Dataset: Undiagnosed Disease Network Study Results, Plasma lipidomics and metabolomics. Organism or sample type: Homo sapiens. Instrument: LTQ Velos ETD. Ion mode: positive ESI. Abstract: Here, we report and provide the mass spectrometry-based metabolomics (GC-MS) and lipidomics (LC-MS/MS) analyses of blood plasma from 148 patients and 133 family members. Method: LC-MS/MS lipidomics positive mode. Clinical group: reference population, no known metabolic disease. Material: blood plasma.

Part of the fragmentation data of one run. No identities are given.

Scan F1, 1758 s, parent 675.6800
m/z 305.226 | relInt 0.93
m/z 306.236 | relInt 1.00
m/z 307.232 | relInt 0.36
m/z 370.457 | relInt 0.06

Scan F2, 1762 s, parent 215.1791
m/z 107.111 | relInt 0.21
m/z 119.074 | relInt 0.64
m/z 121.124 | relInt 0.26
m/z 133.120 | relInt 1.00
m/z 135.137 | relInt 0.19
m/z 145.109 | relInt 0.43
m/z 147.181 | relInt 0.18
m/z 159.148 | relInt 0.95
m/z 187.210 | relInt 0.85
m/z 197.165 | relInt 0.14

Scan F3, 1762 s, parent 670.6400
m/z 283.234 | relInt 0.42
m/z 303.254 | relInt 0.35
m/z 311.291 | relInt 0.34
m/z 369.402 | relInt 0.18
m/z 370.295 | relInt 0.26
m/z 371.399 | relInt 0.25
m/z 610.362 | relInt 0.18
m/z 635.319 | relInt 0.16
m/z 652.705 | relInt 1.00
m/z 653.531 | relInt 0.42

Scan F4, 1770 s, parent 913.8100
m/z 599.650 | relInt 0.08
m/z 600.657 | relInt 0.15
m/z 606.702 | relInt 0.10
m/z 608.707 | relInt 0.06
m/z 627.822 | relInt 0.48
m/z 628.729 | relInt 1.00
m/z 629.649 | relInt 0.30
m/z 630.631 | relInt 0.45
m/z 655.715 | relInt 0.08
m/z 656.717 | relInt 0.20

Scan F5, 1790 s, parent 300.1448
m/z 199.108 | relInt 0.68
m/z 200.132 | relInt 0.31
m/z 240.206 | relInt 0.32
m/z 254.174 | relInt 0.13
m/z 258.101 | relInt 0.14
m/z 264.143 | relInt 0.13
m/z 265.107 | relInt 0.12
m/z 282.158 | relInt 0.91
m/z 283.138 | relInt 1.00
m/z 300.147 | relInt 0.43

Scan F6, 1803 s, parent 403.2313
m/z 283.264 | relInt 1.00
m/z 284.267 | relInt 0.24
m/z 384.229 | relInt 0.06

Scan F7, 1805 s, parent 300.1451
m/z 199.200 | relInt 0.54
m/z 200.074 | relInt 0.35
m/z 240.178 | relInt 0.19
m/z 241.216 | relInt 0.09
m/z 242.094 | relInt 0.09
m/z 258.081 | relInt 0.18
m/z 264.123 | relInt 0.09
m/z 281.237 | relInt 0.12
m/z 282.151 | relInt 0.87
m/z 283.105 | relInt 1.00

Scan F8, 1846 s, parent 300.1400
m/z 199.113 | relInt 0.63
m/z 200.109 | relInt 0.39
m/z 240.146 | relInt 0.34
m/z 242.245 | relInt 0.09
m/z 254.242 | relInt 0.16
m/z 258.225 | relInt 0.16
m/z 268.209 | relInt 0.08
m/z 281.190 | relInt 0.11
m/z 282.261 | relInt 0.68
m/z 283.270 | relInt 1.00

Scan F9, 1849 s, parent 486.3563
m/z 398.243 | relInt 0.09
m/z 399.222 | relInt 1.00
m/z 401.166 | relInt 0.12
m/z 426.238 | relInt 0.16
m/z 428.212 | relInt 0.15
m/z 450.111 | relInt 0.08
m/z 451.260 | relInt 0.14
m/z 467.789 | relInt 0.15
m/z 468.434 | relInt 0.47
m/z 469.342 | relInt 0.60

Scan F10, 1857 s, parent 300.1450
m/z 199.071 | relInt 0.47
m/z 200.097 | relInt 0.34
m/z 242.134 | relInt 0.08
m/z 258.248 | relInt 0.10
m/z 259.038 | relInt 0.08
m/z 264.066 | relInt 0.09
m/z 272.211 | relInt 0.12
m/z 281.088 | relInt 0.11
m/z 282.208 | relInt 0.92
m/z 283.180 | relInt 1.00

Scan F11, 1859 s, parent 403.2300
m/z 283.273 | relInt 1.00
m/z 284.244 | relInt 0.24
m/z 329.118 | relInt 0.26
m/z 343.178 | relInt 0.04
m/z 384.294 | relInt 0.06
m/z 385.293 | relInt 0.11

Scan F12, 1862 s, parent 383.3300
m/z 157.090 | relInt 0.11
m/z 247.225 | relInt 0.12
m/z 253.261 | relInt 0.18
m/z 295.156 | relInt 0.15
m/z 301.225 | relInt 0.09
m/z 323.168 | relInt 0.29
m/z 325.208 | relInt 0.13
m/z 327.104 | relInt 0.28
m/z 365.296 | relInt 1.00
m/z 366.306 | relInt 0.11

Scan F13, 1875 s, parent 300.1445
m/z 199.114 | relInt 0.62
m/z 200.065 | relInt 0.44
m/z 236.992 | relInt 0.11
m/z 240.260 | relInt 0.27
m/z 254.241 | relInt 0.19
m/z 256.285 | relInt 0.11
m/z 258.293 | relInt 0.14
m/z 272.271 | relInt 0.15
m/z 282.224 | relInt 1.00
m/z 283.222 | relInt 1.00

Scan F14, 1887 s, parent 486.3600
m/z 106.050 | relInt 0.97
m/z 173.146 | relInt 0.78
m/z 265.142 | relInt 0.83
m/z 283.264 | relInt 1.00
m/z 311.293 | relInt 0.93
m/z 343.136 | relInt 0.92
m/z 351.178 | relInt 0.94
m/z 418.278 | relInt 0.78
m/z 451.207 | relInt 0.87
m/z 454.733 | relInt 0.83

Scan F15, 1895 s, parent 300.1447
m/z 199.008 | relInt 0.48
m/z 200.159 | relInt 0.34
m/z 240.166 | relInt 0.23
m/z 242.077 | relInt 0.12
m/z 243.183 | relInt 0.12
m/z 253.963 | relInt 0.15
m/z 265.159 | relInt 0.09
m/z 272.146 | relInt 0.09
m/z 282.168 | relInt 1.00
m/z 283.246 | relInt 0.92

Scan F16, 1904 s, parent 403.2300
m/z 283.300 | relInt 1.00
m/z 284.294 | relInt 0.23
m/z 329.134 | relInt 0.25
m/z 384.273 | relInt 0.05
m/z 385.337 | relInt 0.11

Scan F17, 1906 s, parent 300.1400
m/z 199.068 | relInt 0.29
m/z 200.058 | relInt 0.22
m/z 240.238 | relInt 0.27
m/z 242.105 | relInt 0.10
m/z 254.229 | relInt 0.09
m/z 258.205 | relInt 0.11
m/z 264.161 | relInt 0.10
m/z 265.224 | relInt 0.07
m/z 282.202 | relInt 0.66
m/z 283.180 | relInt 1.00

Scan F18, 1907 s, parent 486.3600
m/z 97.117 | relInt 0.53
m/z 101.023 | relInt 0.64
m/z 114.870 | relInt 0.56
m/z 124.890 | relInt 0.54
m/z 129.964 | relInt 0.52
m/z 283.265 | relInt 1.00
m/z 326.098 | relInt 0.57
m/z 354.197 | relInt 0.88
m/z 387.331 | relInt 0.59

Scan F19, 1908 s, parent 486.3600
m/z 399.251 | relInt 1.00
m/z 401.142 | relInt 0.14
m/z 425.723 | relInt 0.11
m/z 426.517 | relInt 0.18
m/z 428.212 | relInt 0.14
m/z 450.248 | relInt 0.09
m/z 451.338 | relInt 0.15
m/z 468.173 | relInt 0.72
m/z 469.247 | relInt 0.58
m/z 477.420 | relInt 0.13

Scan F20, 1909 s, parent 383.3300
m/z 251.117 | relInt 0.09
m/z 253.140 | relInt 0.22
m/z 295.118 | relInt 0.17
m/z 309.135 | relInt 0.09
m/z 323.252 | relInt 0.32
m/z 325.206 | relInt 0.11
m/z 327.095 | relInt 0.27
m/z 347.210 | relInt 0.11
m/z 365.261 | relInt 1.00
m/z 366.307 | relInt 0.12

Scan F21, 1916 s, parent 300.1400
m/z 199.091 | relInt 0.48
m/z 200.191 | relInt 0.22
m/z 240.297 | relInt 0.22
m/z 254.097 | relInt 0.14
m/z 256.203 | relInt 0.11
m/z 264.326 | relInt 0.07
m/z 265.186 | relInt 0.08
m/z 272.220 | relInt 0.09
m/z 282.345 | relInt 0.76
m/z 283.231 | relInt 1.00

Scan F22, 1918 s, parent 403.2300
m/z 283.265 | relInt 1.00
m/z 284.262 | relInt 0.23
m/z 329.108 | relInt 0.25
m/z 384.376 | relInt 0.05
m/z 385.299 | relInt 0.11

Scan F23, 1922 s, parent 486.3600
m/z 283.243 | relInt 0.07
m/z 399.274 | relInt 1.00
m/z 401.216 | relInt 0.17
m/z 426.314 | relInt 0.12
m/z 428.338 | relInt 0.10
m/z 442.299 | relInt 0.08
m/z 451.344 | relInt 0.08
m/z 467.569 | relInt 0.11
m/z 468.393 | relInt 0.42
m/z 469.287 | relInt 0.50

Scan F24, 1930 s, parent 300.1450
m/z 199.070 | relInt 0.48
m/z 200.163 | relInt 0.23
m/z 240.270 | relInt 0.10
m/z 241.097 | relInt 0.10
m/z 254.181 | relInt 0.21
m/z 258.256 | relInt 0.11
m/z 265.252 | relInt 0.13
m/z 282.196 | relInt 1.00
m/z 283.157 | relInt 0.96
m/z 300.142 | relInt 0.28

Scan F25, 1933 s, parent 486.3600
m/z 91.977 | relInt 0.47
m/z 137.134 | relInt 0.52
m/z 196.010 | relInt 0.54
m/z 265.142 | relInt 1.00
m/z 283.265 | relInt 0.91
m/z 311.296 | relInt 0.70
m/z 320.227 | relInt 0.52
m/z 439.049 | relInt 0.55
m/z 468.194 | relInt 0.71

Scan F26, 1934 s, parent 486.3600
m/z 398.443 | relInt 0.06
m/z 399.291 | relInt 1.00
m/z 401.213 | relInt 0.12
m/z 426.291 | relInt 0.22
m/z 428.303 | relInt 0.13
m/z 450.219 | relInt 0.08
m/z 451.285 | relInt 0.13
m/z 467.409 | relInt 0.09
m/z 468.443 | relInt 0.69
m/z 469.329 | relInt 0.50

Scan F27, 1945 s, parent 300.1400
m/z 169.136 | relInt 0.09
m/z 199.146 | relInt 0.66
m/z 200.165 | relInt 0.41
m/z 239.233 | relInt 0.12
m/z 240.127 | relInt 0.23
m/z 254.232 | relInt 0.22
m/z 258.301 | relInt 0.10
m/z 265.099 | relInt 0.13
m/z 282.184 | relInt 0.66
m/z 283.142 | relInt 1.00

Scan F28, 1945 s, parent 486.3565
m/z 92.054 | relInt 0.28
m/z 153.050 | relInt 0.31
m/z 187.132 | relInt 0.37
m/z 255.234 | relInt 0.47
m/z 281.136 | relInt 0.41
m/z 283.264 | relInt 1.00
m/z 311.290 | relInt 0.39
m/z 398.211 | relInt 0.37
m/z 429.933 | relInt 0.32
m/z 480.536 | relInt 0.33

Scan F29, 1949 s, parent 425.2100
m/z 123.083 | relInt 0.07
m/z 281.208 | relInt 0.08
m/z 295.139 | relInt 0.14
m/z 337.125 | relInt 0.08
m/z 365.229 | relInt 1.00
m/z 367.138 | relInt 0.09
m/z 383.260 | relInt 0.08
m/z 406.344 | relInt 0.13
m/z 407.300 | relInt 0.55
m/z 408.312 | relInt 0.19

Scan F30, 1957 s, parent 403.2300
m/z 283.240 | relInt 1.00
m/z 284.250 | relInt 0.24
m/z 329.139 | relInt 0.25
m/z 342.969 | relInt 0.04
m/z 384.300 | relInt 0.05
m/z 385.252 | relInt 0.11

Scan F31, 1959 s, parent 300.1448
m/z 199.088 | relInt 0.46
m/z 200.142 | relInt 0.40
m/z 240.116 | relInt 0.31
m/z 242.125 | relInt 0.09
m/z 254.289 | relInt 0.11
m/z 256.181 | relInt 0.08
m/z 258.224 | relInt 0.11
m/z 259.067 | relInt 0.08
m/z 282.181 | relInt 0.83
m/z 283.152 | relInt 1.00

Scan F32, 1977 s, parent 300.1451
m/z 199.099 | relInt 0.37
m/z 200.117 | relInt 0.35
m/z 240.011 | relInt 0.26
m/z 240.800 | relInt 0.08
m/z 242.008 | relInt 0.08
m/z 254.231 | relInt 0.11
m/z 256.199 | relInt 0.14
m/z 264.130 | relInt 0.13
m/z 282.168 | relInt 0.76
m/z 283.156 | relInt 1.00

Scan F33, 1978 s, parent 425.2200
m/z 281.062 | relInt 0.07
m/z 295.130 | relInt 0.11
m/z 337.165 | relInt 0.10
m/z 365.183 | relInt 1.00
m/z 367.147 | relInt 0.13
m/z 379.255 | relInt 0.07
m/z 389.363 | relInt 0.07
m/z 406.287 | relInt 0.12
m/z 407.264 | relInt 0.56
m/z 408.305 | relInt 0.22

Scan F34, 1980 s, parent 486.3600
m/z 106.050 | relInt 0.87
m/z 181.084 | relInt 0.79
m/z 187.131 | relInt 0.88
m/z 192.113 | relInt 0.71
m/z 241.060 | relInt 0.63
m/z 329.174 | relInt 1.00
m/z 351.412 | relInt 0.79

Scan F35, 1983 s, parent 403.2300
m/z 283.293 | relInt 1.00
m/z 284.249 | relInt 0.24
m/z 329.091 | relInt 0.26
m/z 384.355 | relInt 0.05
m/z 385.295 | relInt 0.10

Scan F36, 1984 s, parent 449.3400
m/z 142.186 | relInt 0.22
m/z 239.210 | relInt 0.18
m/z 290.178 | relInt 0.17
m/z 291.143 | relInt 0.18
m/z 335.126 | relInt 0.43
m/z 369.374 | relInt 0.18
m/z 389.220 | relInt 0.36
m/z 391.114 | relInt 0.27
m/z 431.290 | relInt 1.00
m/z 432.168 | relInt 0.25

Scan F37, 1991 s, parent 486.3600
m/z 127.046 | relInt 0.61
m/z 176.900 | relInt 0.65
m/z 261.940 | relInt 0.61
m/z 265.140 | relInt 1.00

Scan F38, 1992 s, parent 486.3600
m/z 311.286 | relInt 0.07
m/z 399.249 | relInt 1.00
m/z 401.132 | relInt 0.14
m/z 426.181 | relInt 0.17
m/z 428.245 | relInt 0.12
m/z 442.250 | relInt 0.08
m/z 451.298 | relInt 0.06
m/z 467.410 | relInt 0.14
m/z 468.334 | relInt 0.45
m/z 469.269 | relInt 0.70

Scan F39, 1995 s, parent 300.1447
m/z 199.082 | relInt 0.47
m/z 200.049 | relInt 0.42
m/z 240.189 | relInt 0.15
m/z 242.024 | relInt 0.09
m/z 254.246 | relInt 0.14
m/z 257.155 | relInt 0.08
m/z 258.115 | relInt 0.14
m/z 281.308 | relInt 0.12
m/z 282.148 | relInt 0.79
m/z 283.183 | relInt 1.00

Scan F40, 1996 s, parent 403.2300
m/z 283.261 | relInt 1.00
m/z 284.232 | relInt 0.23
m/z 329.083 | relInt 0.25
m/z 385.241 | relInt 0.11

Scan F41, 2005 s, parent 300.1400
m/z 199.076 | relInt 0.52
m/z 200.100 | relInt 0.41
m/z 240.182 | relInt 0.33
m/z 241.163 | relInt 0.11
m/z 254.271 | relInt 0.14
m/z 256.139 | relInt 0.15
m/z 258.245 | relInt 0.10
m/z 259.047 | relInt 0.09
m/z 282.143 | relInt 0.91
m/z 283.173 | relInt 1.00

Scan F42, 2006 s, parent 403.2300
m/z 283.264 | relInt 1.00
m/z 284.267 | relInt 0.20
m/z 384.229 | relInt 0.05

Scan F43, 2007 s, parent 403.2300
m/z 283.296 | relInt 1.00
m/z 284.302 | relInt 0.21
m/z 329.141 | relInt 0.27
m/z 361.189 | relInt 0.05
m/z 384.321 | relInt 0.05
m/z 385.309 | relInt 0.12

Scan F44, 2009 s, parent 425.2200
m/z 295.134 | relInt 0.14
m/z 337.246 | relInt 0.09
m/z 351.049 | relInt 0.07
m/z 365.208 | relInt 1.00
m/z 367.204 | relInt 0.11
m/z 379.387 | relInt 0.07
m/z 389.165 | relInt 0.09
m/z 406.333 | relInt 0.09
m/z 407.271 | relInt 0.46
m/z 408.259 | relInt 0.21

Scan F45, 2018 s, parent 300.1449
m/z 199.024 | relInt 0.51
m/z 200.176 | relInt 0.30
m/z 211.241 | relInt 0.07
m/z 226.138 | relInt 0.06
m/z 254.180 | relInt 0.11
m/z 258.169 | relInt 0.15
m/z 264.231 | relInt 0.09
m/z 281.304 | relInt 0.12
m/z 282.250 | relInt 0.87
m/z 283.237 | relInt 1.00

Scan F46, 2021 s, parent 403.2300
m/z 283.292 | relInt 1.00
m/z 284.302 | relInt 0.24
m/z 329.157 | relInt 0.28
m/z 384.365 | relInt 0.05
m/z 385.310 | relInt 0.12

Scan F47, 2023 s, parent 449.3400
m/z 141.142 | relInt 0.17
m/z 291.148 | relInt 0.21
m/z 335.104 | relInt 0.38
m/z 361.181 | relInt 0.19
m/z 389.243 | relInt 0.45
m/z 391.116 | relInt 0.27
m/z 413.244 | relInt 0.19
m/z 431.329 | relInt 1.00
m/z 432.320 | relInt 0.27
m/z 449.334 | relInt 1.00

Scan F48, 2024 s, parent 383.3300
m/z 239.252 | relInt 0.10
m/z 253.128 | relInt 0.19
m/z 295.206 | relInt 0.13
m/z 301.247 | relInt 0.13
m/z 323.249 | relInt 0.26
m/z 327.133 | relInt 0.21
m/z 347.219 | relInt 0.09
m/z 365.279 | relInt 1.00
m/z 366.308 | relInt 0.11
m/z 383.335 | relInt 0.86

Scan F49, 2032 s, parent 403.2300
m/z 283.280 | relInt 1.00
m/z 284.272 | relInt 0.25
m/z 329.081 | relInt 0.29
m/z 384.366 | relInt 0.05
m/z 385.338 | relInt 0.13

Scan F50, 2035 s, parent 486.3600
m/z 106.050 | relInt 0.51
m/z 123.043 | relInt 0.34
m/z 133.853 | relInt 0.31
m/z 150.897 | relInt 0.32
m/z 209.076 | relInt 0.44
m/z 265.143 | relInt 0.66
m/z 283.264 | relInt 1.00
m/z 378.981 | relInt 0.41
m/z 401.148 | relInt 0.39
m/z 468.416 | relInt 0.51

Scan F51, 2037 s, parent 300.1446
m/z 199.071 | relInt 0.50
m/z 200.062 | relInt 0.25
m/z 237.113 | relInt 0.07
m/z 239.941 | relInt 0.22
m/z 241.052 | relInt 0.07
m/z 254.159 | relInt 0.10
m/z 258.202 | relInt 0.14
m/z 259.169 | relInt 0.08
m/z 282.205 | relInt 1.00
m/z 283.154 | relInt 0.98

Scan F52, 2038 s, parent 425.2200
m/z 123.072 | relInt 0.07
m/z 267.185 | relInt 0.07
m/z 295.132 | relInt 0.12
m/z 337.323 | relInt 0.07
m/z 365.161 | relInt 1.00
m/z 367.227 | relInt 0.11
m/z 379.257 | relInt 0.08
m/z 406.420 | relInt 0.12
m/z 407.292 | relInt 0.48
m/z 408.370 | relInt 0.18
